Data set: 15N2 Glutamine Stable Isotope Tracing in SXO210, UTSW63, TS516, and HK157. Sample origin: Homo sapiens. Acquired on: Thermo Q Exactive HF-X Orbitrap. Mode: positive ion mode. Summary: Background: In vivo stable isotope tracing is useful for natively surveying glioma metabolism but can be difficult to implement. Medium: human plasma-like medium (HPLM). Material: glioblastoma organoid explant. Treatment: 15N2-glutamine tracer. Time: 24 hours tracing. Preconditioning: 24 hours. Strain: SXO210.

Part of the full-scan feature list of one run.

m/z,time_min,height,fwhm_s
768.587,1.25,1.8e6,17
766.572,1.25,1.7e6,17
756.551,1.25,1.5e6,19
748.525,1.25,1.4e6,23
818.604,1.25,1.2e6,18
193.158,1.25,1.0e6,16
796.582,1.25,9.8e5,14
792.551,1.25,9.3e5,19
200.164,1.27,1.8e6,15
838.630,1.27,1.1e6,23
225.244,1.27,9.4e5,12
760.584,1.29,1.1e8,25
734.568,1.29,1.9e7,24
732.552,1.29,7.1e6,22
746.603,1.29,2.2e6,23
792.588,1.29,2.2e6,15
97.065,1.29,1.7e6,23
84.509,1.29,1.5e6,20
781.591,1.29,1.3e6,23
788.615,1.31,1.4e7,26
768.552,1.31,4.9e6,24
84.508,1.31,3.1e6,24
751.544,1.31,2.7e6,20
724.525,1.31,2.3e6,22
774.599,1.31,1.6e6,24
798.538,1.31,1.4e6,26
834.599,1.31,1.2e6,19
738.541,1.31,1.1e6,24
706.535,1.33,1.9e6,24
766.536,1.34,1.3e6,20
122.096,1.36,9.3e6,11
755.576,1.36,1.0e6,23
172.133,1.38,2.2e6,14
585.372,1.40,2.1e6,20
744.551,1.42,9.8e5,25
760.616,1.42,8.7e5,20
362.758,1.42,8.6e5,24
263.081,1.44,9.7e5,23
718.536,1.44,8.7e5,24
432.278,1.48,1.8e6,20
476.305,1.48,1.6e6,18
293.190,1.48,1.5e6,25
520.331,1.48,1.1e6,19
388.253,1.55,2.6e6,18
327.200,1.55,1.2e6,17
814.685,1.55,1.0e6,33
344.227,1.57,4.2e6,15
300.201,1.59,5.9e6,11
150.112,1.59,5.2e6,22
124.087,1.61,2.5e6,18
184.073,1.61,2.4e6,31
283.174,1.63,3.9e6,11
195.122,1.63,2.0e6,3
239.148,1.65,1.8e7,11
256.175,1.65,7.1e6,11
163.122,1.65,1.4e6,16
261.130,1.67,1.9e6,13
476.371,1.67,1.4e6,23
731.605,1.69,3.4e7,27
703.573,1.69,2.3e7,26
729.588,1.69,3.5e6,28
627.532,1.69,3.5e6,19
455.390,1.69,3.1e6,28
813.682,1.69,2.2e6,33
717.588,1.69,1.8e6,30
457.406,1.69,1.2e6,25
629.549,1.69,1.1e6,17
502.387,1.69,1.1e6,23
840.573,1.69,9.2e5,31
354.408,1.69,8.5e5,33
114.091,1.71,2.1e6,27
836.541,1.71,1.6e6,23
838.557,1.71,1.3e6,21
812.541,1.71,1.2e6,19
90.091,1.71,1.0e6,46
258.278,1.72,1.6e6,25
138.091,1.74,4.3e7,15
195.122,1.74,2.5e7,11
454.387,1.74,1.2e7,23
217.104,1.74,3.1e6,9
456.403,1.76,3.3e6,25
212.148,1.76,2.3e6,11
814.557,1.76,1.7e6,22
605.548,1.76,1.5e6,24
88.075,1.82,3.4e6,47
298.345,1.82,1.5e6,24
790.557,1.84,4.2e6,25
452.371,1.84,3.7e6,25
83.060,1.84,3.7e6,27
195.058,1.84,2.0e6,13
86.096,1.86,2.1e6,5
428.372,1.88,7.8e7,25
426.357,1.88,5.3e7,24
83.060,1.88,3.6e6,10
450.356,1.88,1.9e6,25
705.578,1.88,1.0e6,7
230.247,1.90,2.4e6,24
448.340,1.90,1.7e6,23
151.096,1.95,7.5e6,5
132.101,1.95,1.9e6,26
176.070,1.99,1.5e6,9
400.341,2.01,5.7e7,23
150.112,2.01,5.9e6,33
144.982,2.01,4.6e6,7
424.340,2.01,4.4e6,22
168.122,2.01,4.3e6,9
86.096,2.01,3.9e6,5
79.989,2.01,3.1e6,5
173.078,2.01,3.0e6,7
160.042,2.01,2.9e6,10
335.105,2.01,2.7e6,10
146.980,2.01,1.7e6,7
166.097,2.01,1.5e6,30
399.328,2.01,1.4e6,23
414.356,2.01,1.3e6,22
105.042,2.01,1.2e6,6
171.148,2.03,1.5e6,95
360.200,2.12,8.2e6,14
398.325,2.14,6.5e6,21
86.096,2.14,3.4e6,5
524.369,2.14,2.9e6,18
100.075,2.18,1.1e6,10
221.169,2.20,4.9e6,15
445.184,2.20,2.3e6,13
227.174,2.20,2.2e6,11
522.353,2.20,1.9e6,23
462.210,2.20,1.6e6,11
226.179,2.22,1.3e7,6
244.190,2.22,8.8e6,6
198.185,2.22,1.1e6,7
496.338,2.24,1.2e7,10
372.309,2.24,9.5e6,13
370.294,2.24,4.4e6,10
274.164,2.24,1.4e6,9
240.231,2.24,1.1e6,9
214.252,2.26,2.2e7,8
124.087,2.26,1.2e7,8
444.366,2.26,3.9e6,7
442.351,2.26,3.9e6,8
393.171,2.26,2.9e6,21
343.294,2.26,1.8e6,8
266.138,2.26,1.6e6,7
466.327,2.26,1.6e6,11
344.278,2.26,1.3e6,7
470.382,2.26,1.3e6,11
441.330,2.26,1.3e6,13
326.377,2.28,1.2e7,8
125.071,2.28,8.9e6,6
416.335,2.28,2.3e6,8
482.322,2.28,1.5e6,8
567.231,2.28,9.0e5,5
123.055,2.29,2.4e8,5
368.424,2.29,9.2e6,9
113.070,2.29,2.1e6,7
80.049,2.29,1.4e6,6
97.039,2.29,1.4e6,5
124.052,2.29,1.2e6,5
360.361,2.31,3.4e7,10
247.166,2.31,3.9e6,14
154.086,2.31,2.5e6,7
123.055,2.33,1.2e8,3
340.393,2.33,2.1e6,14
83.060,2.35,4.7e6,22
836.541,2.35,1.0e6,19
812.540,2.37,8.8e5,21
332.330,2.39,7.0e7,14
312.361,2.39,1.4e6,13
130.086,2.41,2.0e7,5
227.123,2.41,1.9e7,18
74.096,2.43,1.7e6,158
86.096,2.45,1.1e6,7
304.299,2.48,4.0e7,23
186.221,2.48,2.3e6,23
234.076,2.48,1.0e6,63
148.097,2.50,4.2e7,10
130.086,2.52,3.0e7,6
123.055,2.56,2.2e7,7
171.112,2.58,2.4e6,24
122.081,2.58,1.9e6,63
148.097,2.60,4.7e7,5
130.086,2.60,3.4e7,6
150.112,2.60,8.7e6,23
284.330,2.60,3.6e6,25
118.122,2.60,2.3e6,70
250.050,2.60,1.2e6,86
227.624,2.62,4.6e6,7
83.060,2.64,3.8e6,15
130.086,2.75,2.4e7,14
88.076,2.77,4.1e6,43
227.624,2.79,4.2e6,13
118.086,2.83,2.1e6,21
171.149,2.90,1.7e6,21
83.060,2.94,4.0e6,21
212.095,2.96,3.7e7,114
202.180,2.96,3.8e6,49
122.081,2.96,2.0e6,11
88.076,3.00,4.3e6,11
134.081,3.06,3.4e6,23
271.318,3.06,1.1e6,55
106.086,3.09,1.2e6,26
83.060,3.17,4.1e6,20
79.990,3.19,9.9e5,8
270.315,3.23,9.3e6,55
88.076,3.32,4.7e6,22
171.149,3.34,1.7e6,26
166.097,3.44,1.5e6,49
123.055,3.44,1.4e6,11
144.982,3.46,3.7e6,29
230.139,3.52,2.3e6,50
79.990,3.52,2.3e6,28
122.081,3.52,2.0e6,39
166.097,3.52,1.5e6,14
226.179,3.52,1.0e6,15
227.625,3.55,7.8e6,10
86.096,3.55,3.6e6,6
171.112,3.59,2.9e6,55
124.087,3.63,1.1e7,9
227.123,3.67,6.5e7,9
302.196,3.67,5.8e7,7
453.238,3.67,1.4e7,10
125.071,3.67,4.8e6,22
148.097,3.67,4.8e6,18
102.091,3.67,9.6e5,17
247.166,3.69,7.3e6,13
124.087,3.73,1.0e7,12
83.060,3.80,4.4e6,13
171.149,3.84,2.7e6,41
239.175,3.84,1.8e6,10
118.086,3.86,5.6e6,20
118.122,3.98,6.8e6,5
150.112,4.06,1.2e7,17
118.123,4.07,1.5e7,6
74.096,4.07,1.8e6,13
118.123,4.11,1.3e7,5
150.112,4.11,1.2e7,44
83.060,4.11,4.5e6,25
118.086,4.13,9.2e6,17
86.096,4.13,4.2e6,10
124.087,4.13,3.0e6,15
144.982,4.13,1.1e6,47
164.091,4.15,4.2e6,13
118.086,4.23,7.5e6,5
134.117,4.31,3.9e6,4
124.087,4.31,3.0e6,7
95.060,4.33,2.5e6,44
125.071,4.33,1.7e6,45
74.096,4.35,1.8e6,14
86.096,4.37,2.9e6,6
118.086,4.42,9.3e6,12
83.060,4.42,4.6e6,8
124.087,4.42,2.9e6,21
88.076,4.44,2.3e6,5
134.117,4.48,6.9e7,9
86.096,4.48,6.9e6,7
136.062,4.48,6.9e6,6
74.096,4.48,1.7e6,10
268.103,4.50,4.1e6,10
460.216,4.58,2.2e6,10
171.149,4.58,1.6e6,20
114.066,4.60,5.9e6,3
144.982,4.62,8.6e5,9
232.154,4.64,8.2e6,9
114.066,4.66,2.9e7,6
74.096,4.66,1.5e6,5
118.086,4.68,1.1e7,13
316.175,4.68,5.5e6,10
83.060,4.68,4.7e6,14
218.138,4.68,1.9e6,10
125.071,4.68,1.3e6,31
88.076,4.70,2.3e6,26
114.066,4.72,2.9e7,8
95.060,4.75,3.1e6,15
86.060,4.75,1.8e6,13
118.086,4.77,1.1e7,7
121.039,4.77,1.7e6,9
171.149,4.77,1.4e6,5
83.060,4.81,3.9e6,6
95.060,4.81,2.9e6,5
139.050,4.81,1.7e6,10
130.159,4.87,4.2e6,5
74.096,4.87,1.9e6,6
112.087,4.87,1.4e6,58
118.086,4.89,1.2e7,5
171.149,4.91,1.7e6,12
118.086,4.93,1.3e7,3
83.060,4.93,4.5e6,14
118.122,4.93,2.4e6,40
124.087,4.93,2.3e6,26
74.096,4.93,2.0e6,6
88.076,4.93,1.9e6,5
130.159,4.99,2.3e7,7
137.046,5.01,1.2e7,3
132.102,5.01,4.1e6,9
175.001,5.05,5.3e6,5
130.159,5.06,3.2e7,13
118.086,5.06,1.6e7,14
150.112,5.06,8.3e6,22
137.046,5.08,7.6e7,3
95.060,5.08,4.1e6,19
88.076,5.08,2.5e6,9
159.027,5.10,1.2e7,9
218.138,5.10,5.3e6,8
137.046,5.12,6.8e7,7
112.087,5.12,1.6e6,15
88.076,5.16,2.2e6,8
74.096,5.16,1.9e6,10
271.074,5.16,1.1e6,12
83.060,5.22,4.2e6,8
402.210,5.22,2.5e6,10
150.112,5.26,7.6e6,8
130.159,5.26,5.9e6,6
171.113,5.26,4.3e6,59
95.060,5.26,3.8e6,7
148.097,5.26,1.9e6,8
112.087,5.26,1.8e6,31
122.081,5.26,8.7e5,36
74.096,5.28,2.2e6,5
144.982,5.28,1.1e6,26
88.076,5.30,2.2e6,12
83.060,5.32,4.0e6,5
120.102,5.32,2.9e6,3
150.112,5.34,6.6e6,8
74.096,5.36,2.4e6,10
83.060,5.41,4.7e6,13
120.102,5.43,2.1e7,10
118.086,5.43,1.7e7,10
118.122,5.43,2.7e6,8
102.091,5.43,1.4e6,10
120.102,5.47,2.1e7,9
74.096,5.51,2.6e6,8
171.149,5.51,1.6e6,40
88.076,5.53,1.9e6,62
83.060,5.55,3.7e6,8
118.086,5.59,1.9e7,8
166.086,5.61,3.0e6,8
120.081,5.61,1.5e6,8
258.169,5.65,9.2e6,9
83.060,5.69,4.3e6,19
204.176,5.69,8.8e5,12
204.127,5.70,2.9e6,12
132.101,5.70,1.5e6,5
118.086,5.72,1.5e8,10
204.123,5.74,3.5e8,9
85.028,5.74,8.9e6,8
118.086,5.76,1.2e8,9
118.122,5.78,2.5e8,7
100.112,5.78,9.2e6,5
132.101,5.78,4.3e6,7
86.096,5.78,1.2e6,13
137.046,5.80,1.3e7,9
85.028,5.80,4.1e6,7
307.042,5.80,2.9e6,7
291.068,5.80,2.5e6,9
269.087,5.80,1.6e6,10
118.122,5.84,3.5e8,7
119.126,5.84,2.4e7,9
100.112,5.84,1.2e7,6
162.129,5.84,1.2e6,9
74.096,5.86,6.5e6,10
118.122,5.88,2.0e8,6
164.091,5.88,1.7e6,3
74.096,5.93,1.8e7,6
170.128,5.93,6.7e6,8
164.091,5.93,4.8e6,7
115.123,5.95,1.9e6,9
74.096,5.97,2.2e7,5
134.117,5.97,9.2e5,7
83.060,5.99,4.1e6,13
74.096,6.05,1.2e7,7
248.149,6.05,3.4e6,8
134.117,6.09,9.7e5,13
104.107,6.13,1.3e6,9
83.060,6.15,4.2e6,8
150.112,6.15,3.5e6,21
158.154,6.15,1.8e6,15
74.096,6.19,2.6e6,10
90.091,6.19,1.6e6,14
144.927,6.21,1.9e6,50
171.149,6.21,1.5e6,38
118.086,6.28,9.3e6,12
83.060,6.30,3.9e6,6
74.096,6.30,2.5e6,14
95.060,6.30,1.4e6,10
165.050,6.30,9.8e5,12
83.060,6.36,3.7e6,9
129.102,6.38,3.8e6,8
150.112,6.40,4.8e6,12
140.002,6.40,1.3e6,14
128.953,6.42,1.6e6,38
150.112,6.50,7.1e6,16
194.117,6.50,1.1e6,34
74.096,6.52,3.7e6,8
88.076,6.52,1.9e6,12
113.107,6.52,1.7e6,9
144.982,6.54,1.5e6,30
116.070,6.54,1.3e6,3
74.096,6.56,5.2e6,5
122.081,6.58,1.5e6,9
181.028,6.61,1.1e7,38
118.086,6.61,9.5e6,17
